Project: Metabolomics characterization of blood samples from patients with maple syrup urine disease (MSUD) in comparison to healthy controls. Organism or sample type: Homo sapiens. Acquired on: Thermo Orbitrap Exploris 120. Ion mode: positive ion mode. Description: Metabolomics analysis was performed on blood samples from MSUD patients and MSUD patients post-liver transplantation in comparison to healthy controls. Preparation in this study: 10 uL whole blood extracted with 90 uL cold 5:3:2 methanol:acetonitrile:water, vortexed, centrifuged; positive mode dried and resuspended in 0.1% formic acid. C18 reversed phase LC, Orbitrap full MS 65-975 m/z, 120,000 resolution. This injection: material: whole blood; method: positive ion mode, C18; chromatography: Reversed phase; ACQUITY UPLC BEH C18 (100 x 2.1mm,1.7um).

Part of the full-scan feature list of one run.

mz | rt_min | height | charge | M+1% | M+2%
502.3148 | 6.97 | 2.2e6 | - | - | -
516.2943 | 6.97 | 1.9e6 | - | - | -
655.4894 | 6.97 | 9.1e5 | - | - | -
704.5771 | 6.98 | 4.7e6 | 1 | 37 | -
332.3305 | 6.98 | 2.4e6 | - | - | -
296.2577 | 6.98 | 1.3e6 | - | - | -
346.3309 | 6.98 | 1.2e6 | - | - | -
767.5417 | 6.98 | 1.2e6 | 2 | 65 | -
438.2970 | 6.98 | 1.0e6 | - | - | -
139.9878 | 6.98 | 9.4e5 | - | - | -
281.1954 | 6.99 | 5.3e6 | - | - | -
233.1315 | 6.99 | 2.6e6 | - | - | -
316.3206 | 6.99 | 1.7e6 | - | - | -
184.0731 | 6.99 | 1.7e6 | - | - | -
268.1930 | 6.99 | 1.3e6 | - | - | -
372.3100 | 6.99 | 1.1e6 | - | - | -
320.1545 | 6.99 | 9.7e5 | - | - | -
513.3619 | 6.99 | 8.9e5 | - | - | -
341.2215 | 7.00 | 4.3e6 | - | - | -
797.5279 | 7.00 | 2.8e6 | 1 | 49 | -
191.1211 | 7.00 | 2.1e6 | - | - | -
331.1450 | 7.00 | 1.9e6 | - | - | -
255.2509 | 7.00 | 9.6e5 | - | - | -
311.1821 | 7.00 | 8.9e5 | - | - | -
399.1776 | 7.00 | 8.3e5 | - | - | -
463.3750 | 7.00 | 2.7e6 | - | - | -
437.2334 | 7.00 | 2.7e6 | - | - | -
840.5117 | 7.00 | 1.5e6 | - | - | -
516.3306 | 7.00 | 1.3e6 | - | - | -
282.3667 | 7.00 | 1.2e6 | - | - | -
855.4859 | 7.00 | 1.2e6 | - | - | -
293.2835 | 7.00 | 1.1e6 | - | - | -
379.1907 | 7.00 | 1.1e6 | - | - | -
854.4819 | 7.00 | 1.0e6 | - | - | -
365.1572 | 7.00 | 9.3e5 | - | - | -
622.5756 | 7.01 | 1.3e6 | - | - | -
366.3725 | 7.01 | 1.1e6 | - | - | -
248.2451 | 7.01 | 8.2e5 | - | - | -
627.5312 | 7.02 | 2.0e6 | 1 | 56 | -
114.0663 | 7.02 | 8.9e5 | - | - | -
207.0988 | 7.02 | 8.3e5 | - | - | -
881.5011 | 7.02 | 7.7e5 | - | - | -
323.2939 | 7.03 | 2.6e6 | - | - | -
416.3103 | 7.03 | 1.3e6 | - | - | -
330.1694 | 7.03 | 8.3e5 | - | - | -
812.4927 | 7.03 | 2.3e6 | 1 | 49 | 42
475.2866 | 7.03 | 1.5e6 | - | - | -
89.1158 | 7.04 | 7.8e6 | - | - | -
770.5086 | 7.04 | 6.0e6 | 1 | 50 | 18
128.1434 | 7.04 | 5.7e6 | - | - | -
378.1963 | 7.04 | 2.3e6 | - | - | -
785.5868 | 7.04 | 1.5e6 | - | - | -
610.1830 | 7.04 | 8.9e5 | - | - | -
561.4230 | 7.04 | 8.4e5 | - | - | -
754.5348 | 7.05 | 1.2e7 | 1 | 44 | -
102.1242 | 7.05 | 2.8e6 | - | - | -
839.5122 | 7.05 | 2.2e6 | - | - | -
643.5042 | 7.05 | 2.1e6 | - | - | -
320.2556 | 7.05 | 1.9e6 | - | - | -
479.3323 | 7.05 | 1.0e6 | - | - | -
449.1886 | 7.06 | 1.6e6 | - | - | -
537.3502 | 7.06 | 1.3e6 | - | - | -
807.5691 | 7.06 | 1.2e6 | - | - | -
457.2759 | 7.06 | 1.2e6 | - | - | -
179.1038 | 7.06 | 7.9e5 | - | - | -
784.5843 | 7.07 | 2.8e6 | - | - | -
261.1304 | 7.07 | 2.0e6 | - | - | -
877.7369 | 7.07 | 8.3e5 | - | - | -
280.1620 | 7.07 | 7.8e5 | - | - | -
241.1136 | 7.07 | 3.9e6 | - | - | -
379.2813 | 7.07 | 8.9e5 | - | - | -
84.0777 | 7.08 | 1.4e6 | - | - | -
707.5400 | 7.08 | 1.2e6 | - | - | -
88.1092 | 7.08 | 9.0e5 | - | - | -
488.3628 | 7.08 | 8.6e5 | - | - | -
102.1477 | 7.09 | 2.8e6 | - | - | -
493.3642 | 7.10 | 4.6e6 | 1 | 28 | -
455.4087 | 7.10 | 4.2e6 | 1 | 32 | -
102.1245 | 7.10 | 2.9e6 | - | - | -
806.5658 | 7.10 | 2.1e6 | - | - | -
88.1282 | 7.10 | 9.9e5 | - | - | -
149.1324 | 7.10 | 9.1e5 | - | - | -
828.4673 | 7.10 | 8.8e5 | - | - | -
96.9221 | 7.10 | 1.0e7 | - | - | -
282.2717 | 7.10 | 4.5e6 | - | - | -
329.1659 | 7.10 | 2.3e6 | - | - | -
393.2088 | 7.10 | 1.9e6 | - | - | -
299.1749 | 7.10 | 1.4e6 | - | - | -
171.0990 | 7.10 | 1.0e6 | - | - | -
473.4384 | 7.10 | 9.6e5 | - | - | -
269.2007 | 7.10 | 9.2e5 | - | - | -
706.5375 | 7.11 | 3.1e6 | - | - | -
329.1926 | 7.11 | 9.7e5 | - | - | -
302.2449 | 7.11 | 9.6e5 | - | - | -
728.5190 | 7.12 | 2.1e6 | 1 | 46 | -
255.2371 | 7.12 | 9.2e5 | - | - | -
786.5943 | 7.12 | 8.1e5 | - | - | -
80.0500 | 7.13 | 1.3e7 | - | - | -
107.9670 | 7.13 | 7.5e6 | - | - | -
298.2064 | 7.13 | 9.0e5 | - | - | -
449.5360 | 7.14 | 1.4e6 | - | - | -
282.1879 | 7.14 | 1.0e6 | - | - | -
500.3624 | 7.14 | 8.7e5 | - | - | -
562.5377 | 7.14 | 8.4e5 | - | - | -
282.3664 | 7.14 | 1.2e6 | - | - | -
822.5378 | 7.14 | 1.1e6 | - | - | -
761.5838 | 7.15 | 8.6e5 | - | - | -
255.2509 | 7.15 | 8.0e5 | - | - | -
581.3986 | 7.16 | 1.1e6 | - | - | -
112.8959 | 7.17 | 1.0e7 | - | - | -
102.1469 | 7.17 | 3.0e6 | - | - | -
744.4933 | 7.17 | 2.7e6 | 1 | 42 | -
722.5517 | 7.17 | 9.5e5 | - | - | -
98.9845 | 7.17 | 8.7e5 | - | - | -
344.2271 | 7.17 | 8.1e5 | - | - | -
591.5810 | 7.17 | 7.9e5 | - | - | -
464.3417 | 7.18 | 1.0e6 | - | - | -
651.4279 | 7.18 | 1.0e6 | - | - | -
88.1155 | 7.18 | 1.0e6 | - | - | -
409.1824 | 7.18 | 7.9e5 | - | - | -
96.9221 | 7.19 | 1.2e7 | - | - | -
102.1248 | 7.20 | 2.3e6 | - | - | -
722.5097 | 7.20 | 1.6e6 | 1 | 51 | -
114.0664 | 7.20 | 7.8e5 | - | - | -
458.3827 | 7.20 | 7.8e5 | - | - | -
102.1320 | 7.21 | 3.4e6 | - | - | -
536.1644 | 7.21 | 1.0e6 | 1 | 55 | -
88.0978 | 7.21 | 9.0e5 | - | - | -
139.9146 | 7.22 | 4.3e6 | - | - | -
102.1091 | 7.22 | 3.0e6 | - | - | -
766.5370 | 7.22 | 1.2e6 | 1 | 66 | -
122.1046 | 7.22 | 8.1e5 | - | - | -
438.2366 | 7.22 | 7.7e5 | - | - | -
88.0967 | 7.23 | 1.1e6 | - | - | -
282.1919 | 7.23 | 9.2e5 | - | - | -
748.5263 | 7.25 | 2.9e6 | 1 | 50 | -
240.2276 | 7.25 | 1.5e6 | - | - | -
112.8959 | 7.25 | 1.1e7 | - | - | -
305.1825 | 7.25 | 1.2e6 | - | - | -
786.4809 | 7.25 | 9.6e5 | - | - | -
792.4904 | 7.26 | 1.1e6 | - | - | -
282.2645 | 7.26 | 1.1e6 | - | - | -
495.2757 | 7.28 | 1.0e6 | - | - | -
213.1904 | 7.28 | 8.4e5 | - | - | -
500.3620 | 7.28 | 8.1e5 | - | - | -
363.2245 | 7.28 | 3.2e6 | - | - | -
102.1469 | 7.28 | 3.0e6 | - | - | -
357.2238 | 7.28 | 8.5e5 | - | - | -
449.5377 | 7.29 | 1.0e6 | - | - | -
199.8704 | 7.29 | 8.1e5 | - | - | -
225.2089 | 7.30 | 8.1e6 | - | - | -
82.0656 | 7.30 | 7.0e6 | - | - | -
84.0782 | 7.30 | 1.2e6 | - | - | -
102.1243 | 7.31 | 3.0e6 | - | - | -
246.1389 | 7.31 | 2.6e6 | - | - | -
267.2559 | 7.31 | 1.1e6 | - | - | -
641.5113 | 7.32 | 2.3e6 | - | - | -
349.1826 | 7.32 | 2.0e6 | - | - | -
657.4838 | 7.32 | 1.4e6 | - | - | -
716.5209 | 7.32 | 1.3e6 | - | - | -
738.5032 | 7.32 | 1.1e6 | - | - | -
449.1898 | 7.32 | 9.8e5 | - | - | -
550.3100 | 7.32 | 9.3e5 | - | - | -
239.2245 | 7.32 | 1.3e7 | - | - | -
131.1624 | 7.32 | 3.1e6 | - | - | -
417.2450 | 7.32 | 2.3e6 | - | - | -
594.3894 | 7.32 | 1.5e6 | - | - | -
266.2434 | 7.32 | 1.1e6 | - | - | -
112.8959 | 7.33 | 1.4e7 | - | - | -
102.1093 | 7.33 | 3.0e6 | - | - | -
253.2402 | 7.33 | 2.4e6 | - | - | -
317.1145 | 7.33 | 1.2e6 | - | - | -
317.1930 | 7.33 | 1.1e6 | - | - | -
160.0862 | 7.33 | 1.0e6 | - | - | -
384.7906 | 7.33 | 1.0e6 | - | - | -
242.9252 | 7.33 | 9.0e5 | - | - | -
255.2371 | 7.33 | 8.9e5 | - | - | -
441.2985 | 7.33 | 8.8e5 | - | - | -
251.1612 | 7.33 | 8.5e5 | - | - | -
167.9224 | 7.33 | 7.9e5 | - | - | -
90.9770 | 7.34 | 7.6e6 | - | - | -
83.0472 | 7.34 | 2.4e6 | - | - | -
103.1344 | 7.34 | 1.1e6 | - | - | -
342.8062 | 7.34 | 1.1e6 | - | - | -
337.2731 | 7.34 | 9.8e5 | - | - | -
191.9279 | 7.34 | 7.7e5 | - | - | -
105.0426 | 7.35 | 4.0e6 | - | - | -
331.2084 | 7.35 | 1.7e6 | - | - | -
121.9745 | 7.35 | 9.5e5 | - | - | -
157.0835 | 7.35 | 8.1e5 | - | - | -
765.5385 | 7.35 | 1.7e6 | - | - | -
772.5245 | 7.35 | 1.7e6 | 1 | 42 | -
450.3800 | 7.35 | 1.1e6 | - | - | -
226.2117 | 7.35 | 8.9e5 | - | - | -
80.0500 | 7.36 | 1.3e7 | - | - | -
764.5728 | 7.36 | 1.1e7 | 1 | 50 | 15
663.4527 | 7.36 | 1.1e7 | 1 | 44 | 12
107.9671 | 7.36 | 1.1e7 | - | - | -
685.4348 | 7.36 | 7.2e6 | 1 | 53 | -
82.9454 | 7.36 | 7.1e6 | - | - | -
